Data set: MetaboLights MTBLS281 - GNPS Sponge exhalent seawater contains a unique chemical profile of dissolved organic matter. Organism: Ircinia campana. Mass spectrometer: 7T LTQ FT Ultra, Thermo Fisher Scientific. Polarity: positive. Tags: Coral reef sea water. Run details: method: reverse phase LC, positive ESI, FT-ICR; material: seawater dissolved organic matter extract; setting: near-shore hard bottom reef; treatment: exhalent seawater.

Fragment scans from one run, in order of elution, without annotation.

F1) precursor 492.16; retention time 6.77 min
430.232: 7
438.772: 5
446.128: 8
448.274: 15
456.203: 23
457.160: 4
461.904: 4
473.276: 5
474.124: 100
475.155: 38

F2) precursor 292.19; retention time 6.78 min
177.229: 5
202.103: 6
204.068: 6
218.112: 5
219.071: 4
229.109: 5
230.143: 9
231.132: 5
232.083: 16
233.054: 5
234.142: 5
246.160: 14
247.147: 10
248.173: 22
256.094: 7
257.214: 4
260.144: 5
262.162: 4
264.258: 17
274.127: 100
275.119: 41
277.155: 4
283.247: 5

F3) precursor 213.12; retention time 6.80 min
67.941: 7
82.907: 30
85.941: 19
94.922: 15
95.931: 17
112.980: 93
130.954: 100
132.018: 8
167.015: 8
185.049: 7
194.167: 7
195.023: 28

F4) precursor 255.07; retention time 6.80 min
87.938: 100
88.911: 6
101.992: 15
114.000: 7
116.040: 9
129.986: 32
138.914: 5
143.997: 5
148.055: 43
149.040: 5
158.099: 5
162.060: 34
162.990: 5
170.069: 27
171.075: 6
176.059: 6
179.950: 46
180.989: 7
211.941: 7
220.094: 6
222.078: 12
236.047: 21
237.036: 12

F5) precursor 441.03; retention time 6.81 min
378.134: 7
379.325: 4
386.970: 4
394.084: 4
395.164: 11
396.168: 10
397.159: 10
404.099: 9
404.956: 14
422.137: 65
423.066: 100
424.040: 18

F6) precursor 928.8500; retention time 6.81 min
318.044: 8
348.205: 7
379.126: 9
416.954: 9
433.163: 6
435.929: 12
457.427: 8
465.246: 9
479.147: 10
479.917: 8
491.019: 13
512.718: 11
609.435: 10
661.418: 11
668.075: 9
673.335: 8
679.166: 13
698.393: 15
699.497: 11
733.123: 7
738.366: 24
766.092: 14
779.479: 16
790.230: 9
829.141: 28
838.075: 9
846.336: 11
847.982: 10
863.499: 17
871.120: 7
874.654: 8
884.263: 46
891.815: 21
907.942: 22
909.653: 10
910.317: 100

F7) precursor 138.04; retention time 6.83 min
68.992: 4
82.048: 10
95.908: 100
97.050: 5
108.989: 6
109.860: 35
110.868: 10
120.033: 37
121.015: 5

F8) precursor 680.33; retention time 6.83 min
499.230: 5
567.198: 5
600.280: 6
618.180: 7
626.154: 4
635.491: 4
636.289: 22
637.207: 10
644.286: 11
661.262: 4
662.144: 100
663.080: 24
671.142: 5

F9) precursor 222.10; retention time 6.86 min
87.949: 22
97.971: 14
115.981: 41
130.010: 49
144.011: 13
146.920: 4
147.943: 87
161.948: 6
179.930: 9
203.127: 10
204.013: 100
222.096: 41

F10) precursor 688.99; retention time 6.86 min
328.961: 4
486.178: 4
545.238: 5
575.027: 4
586.385: 4
613.078: 8
617.091: 6
625.706: 5
626.440: 13
627.020: 6
635.184: 8
642.125: 7
643.143: 8
644.114: 13
645.272: 28
652.304: 5
652.966: 21
656.237: 7
657.324: 6
661.308: 4
670.155: 74
671.209: 100
672.227: 6
679.202: 8

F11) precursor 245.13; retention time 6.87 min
117.967: 9
144.949: 24
158.035: 100
159.181: 4
182.217: 8
184.158: 13
185.039: 12
187.038: 4
199.208: 39
202.013: 6
203.004: 9
213.030: 6
216.988: 11
227.075: 95
228.075: 17
230.078: 11
235.825: 5

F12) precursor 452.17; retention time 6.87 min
390.244: 9
391.172: 6
392.080: 4
398.115: 10
405.981: 9
407.182: 15
408.085: 14
415.216: 8
416.210: 10
417.078: 5
433.236: 37
434.108: 100
435.168: 29

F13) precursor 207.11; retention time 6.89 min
125.053: 5
137.129: 5
138.984: 8
147.025: 5
150.953: 5
161.013: 8
163.075: 7
165.071: 10
178.932: 18
189.052: 100
190.139: 5
192.139: 4

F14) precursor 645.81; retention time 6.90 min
508.842: 4
557.504: 5
574.125: 4
577.342: 5
582.918: 4
584.291: 6
593.082: 5
599.006: 6
600.172: 5
601.185: 8
602.174: 11
609.156: 14
609.971: 19
610.979: 8
627.065: 100
628.144: 61
629.022: 12
637.012: 11

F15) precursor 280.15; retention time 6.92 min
201.026: 7
202.086: 7
215.108: 81
220.137: 6
221.078: 4
234.119: 11
236.110: 7
244.132: 9
248.024: 4
262.099: 100
263.118: 7
280.152: 10

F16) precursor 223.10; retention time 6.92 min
87.995: 18
98.016: 15
102.077: 4
115.990: 49
117.076: 11
129.929: 54
130.945: 12
143.988: 15
145.014: 4
146.891: 4
147.971: 60
148.974: 16
162.039: 5
163.032: 9
176.007: 4
177.059: 9
180.092: 4
181.091: 5
195.144: 4
204.050: 100
205.064: 69
206.068: 6
223.097: 28

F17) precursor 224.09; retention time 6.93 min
87.959: 7
98.030: 7
115.982: 22
117.046: 6
129.937: 14
130.993: 7
132.000: 15
147.966: 12
149.010: 7
149.970: 40
164.011: 9
165.113: 7
166.039: 4
177.131: 5
178.070: 12
196.060: 4
205.060: 34
206.095: 100
207.059: 6

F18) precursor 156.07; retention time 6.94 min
72.902: 42
109.955: 7
113.912: 100
124.037: 4
127.939: 17
137.974: 42

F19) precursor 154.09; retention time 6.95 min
80.973: 5
94.883: 20
97.996: 9
108.126: 6
108.964: 18
111.908: 100
112.919: 8
125.895: 33
136.007: 59
137.001: 6

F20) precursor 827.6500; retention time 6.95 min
329.068: 5
366.216: 11
383.252: 9
406.053: 6
433.373: 7
457.893: 8
513.201: 5
523.142: 5
581.472: 6
612.303: 9
634.982: 8
671.750: 7
685.256: 6
698.083: 5
720.225: 6
723.440: 7
729.100: 7
749.203: 6
756.512: 6
765.109: 13
766.258: 6
767.293: 7
779.036: 8
780.879: 24
783.007: 6
788.069: 7
790.943: 23
791.699: 12
797.581: 15
805.503: 8
808.520: 6
809.082: 100
809.747: 20
810.282: 15
812.462: 9
817.939: 11

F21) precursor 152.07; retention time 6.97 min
82.929: 63
83.924: 5
109.941: 100
110.917: 13
124.013: 22
133.945: 28
134.963: 11

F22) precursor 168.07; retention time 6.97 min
125.921: 100
139.962: 8
149.913: 45

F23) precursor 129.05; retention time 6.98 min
82.923: 38
86.013: 4
86.931: 38
88.050: 7
96.912: 43
100.866: 22
101.942: 14
110.902: 100
111.989: 19

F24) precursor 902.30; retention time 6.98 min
261.323: 22
410.157: 14
450.104: 14
480.304: 10
530.448: 9
560.985: 11
586.164: 19
599.148: 11
644.466: 12
661.601: 16
713.147: 22
726.466: 12
738.309: 9
739.284: 13
741.950: 22
756.129: 33
788.431: 11
790.186: 9
791.158: 14
795.284: 10
820.508: 11
823.200: 10
830.261: 15
839.998: 14
840.637: 19
841.323: 9
844.200: 8
856.468: 12
858.199: 18
859.486: 18
866.256: 18
870.309: 24
883.488: 59
884.261: 100
885.190: 11
885.818: 14

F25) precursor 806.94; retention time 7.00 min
313.181: 9
321.035: 13
362.837: 7
445.154: 7
462.066: 8
480.243: 7
505.249: 16
525.337: 11
539.849: 13
554.808: 8
571.266: 7
577.945: 12
610.175: 7
656.225: 7
662.783: 13
706.010: 10
709.350: 9
718.418: 7
726.997: 26
732.140: 7
734.150: 8
743.665: 33
744.250: 21
745.757: 22
746.412: 6
756.241: 11
762.160: 14
763.207: 11
770.046: 9
771.216: 9
774.217: 8
776.578: 8
788.074: 82
789.094: 100
790.146: 11
798.246: 13

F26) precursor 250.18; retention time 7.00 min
162.064: 5
178.027: 5
190.056: 9
204.108: 11
206.168: 6
208.115: 46
214.108: 4
222.188: 8
232.108: 100
233.029: 13

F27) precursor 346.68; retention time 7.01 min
261.188: 4
264.087: 5
273.194: 6
282.922: 6
284.120: 5
285.139: 10
286.042: 9
287.202: 5
288.179: 4
300.090: 14
301.147: 19
302.105: 18
303.178: 51
304.203: 5
310.121: 11
311.003: 10
315.211: 6
318.129: 5
319.201: 6
328.069: 100
329.115: 93
330.121: 6
338.088: 4

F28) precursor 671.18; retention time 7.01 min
444.149: 5
537.563: 5
591.225: 5
609.203: 6
610.287: 9
611.112: 5
616.813: 4
621.948: 5
625.122: 6
626.235: 13
627.154: 24
634.569: 5
635.318: 16
636.104: 4
651.328: 5
652.219: 24
653.078: 100
654.173: 15
659.992: 5
661.223: 5
662.575: 5

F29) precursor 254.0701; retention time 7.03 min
87.939: 100
101.952: 16
113.968: 10
115.989: 16
129.968: 42
138.917: 5
144.041: 4
148.041: 59
158.056: 7
162.030: 59
163.989: 5
170.040: 22
176.036: 8
179.936: 52
189.992: 5
211.834: 5
220.050: 6
235.045: 10
236.003: 37

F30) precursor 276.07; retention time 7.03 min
216.057: 15
218.080: 4
230.069: 15
231.128: 9
232.094: 13
234.108: 8
240.205: 8
244.107: 4
248.081: 7
257.042: 13
258.062: 100
258.983: 8

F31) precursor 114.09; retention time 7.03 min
67.940: 6
68.883: 20
70.998: 5
72.886: 79
83.894: 4
85.957: 10
86.999: 6
95.907: 100
97.000: 26

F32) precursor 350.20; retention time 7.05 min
236.159: 5
246.133: 5
276.156: 4
286.062: 7
288.179: 14
290.194: 5
291.230: 6
304.180: 16
305.089: 8
306.154: 17
307.199: 5
314.153: 11
315.092: 5
322.204: 9
331.114: 9
332.115: 100
333.103: 34
340.925: 4

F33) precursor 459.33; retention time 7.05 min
394.982: 5
397.230: 9
400.146: 7
413.085: 8
414.076: 7
415.162: 17
416.279: 11
423.025: 12
423.946: 13
427.211: 4
428.245: 6
431.107: 4
441.069: 100
442.177: 46

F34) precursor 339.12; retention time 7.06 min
265.014: 5
277.166: 4
279.251: 5
280.163: 5
293.150: 11
294.105: 4
295.115: 12
303.170: 15
307.177: 5
320.215: 19
321.110: 100
322.112: 21

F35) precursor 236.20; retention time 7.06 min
142.031: 60
175.946: 8
177.019: 6
178.128: 10
180.061: 8
190.089: 14
192.044: 11
194.062: 6
206.099: 4
208.071: 13
218.093: 100
219.105: 10

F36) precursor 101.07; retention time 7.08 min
54.953: 7
55.996: 7
58.087: 14
58.968: 100
71.946: 7
73.046: 18
73.970: 28
83.013: 86
83.892: 29

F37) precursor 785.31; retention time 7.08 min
284.036: 4
349.175: 6
395.327: 9
407.273: 5
431.218: 9
503.255: 5
518.437: 7
525.817: 4
531.205: 6
543.480: 7
565.323: 5
567.948: 4
623.503: 6
654.083: 5
664.727: 7
671.497: 4
678.722: 12
679.388: 5
685.314: 4
703.306: 13
705.168: 26
723.228: 4
731.076: 16
741.328: 13
745.423: 7
748.536: 5
749.158: 47
752.872: 8
762.799: 11
766.321: 27
767.096: 100
767.948: 6
768.457: 6

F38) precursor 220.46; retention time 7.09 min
121.910: 5
138.957: 5
148.084: 5
151.076: 8
160.170: 8
161.053: 6
162.164: 11
164.166: 19
174.157: 19
175.129: 22
176.077: 28
177.123: 12
178.091: 25
179.101: 13
185.170: 7
188.016: 4
189.137: 9
190.018: 5
191.111: 6
192.104: 20
193.180: 9
202.051: 96
203.097: 100
204.092: 13
205.061: 8
211.101: 4

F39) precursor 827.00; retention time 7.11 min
395.058: 8
410.379: 9
480.998: 20
508.248: 8
663.281: 8
675.169: 10
684.223: 10
708.267: 7
718.419: 16
730.325: 9
732.985: 16
734.078: 7
735.380: 7
737.148: 10
746.258: 11
747.249: 9
750.617: 12
753.977: 11
760.376: 12
763.170: 8
764.458: 25
765.019: 11
768.948: 27
773.450: 22
776.903: 9
778.297: 25
782.252: 13
783.261: 42
790.164: 31
791.141: 8
791.969: 19
808.090: 100
808.861: 54
809.388: 59
814.414: 10
819.093: 7

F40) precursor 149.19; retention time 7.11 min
81.044: 6
89.032: 5
92.972: 37
98.861: 23
104.882: 13
106.024: 5
106.988: 65
108.024: 24
115.083: 7
122.077: 21
131.087: 100
140.146: 18
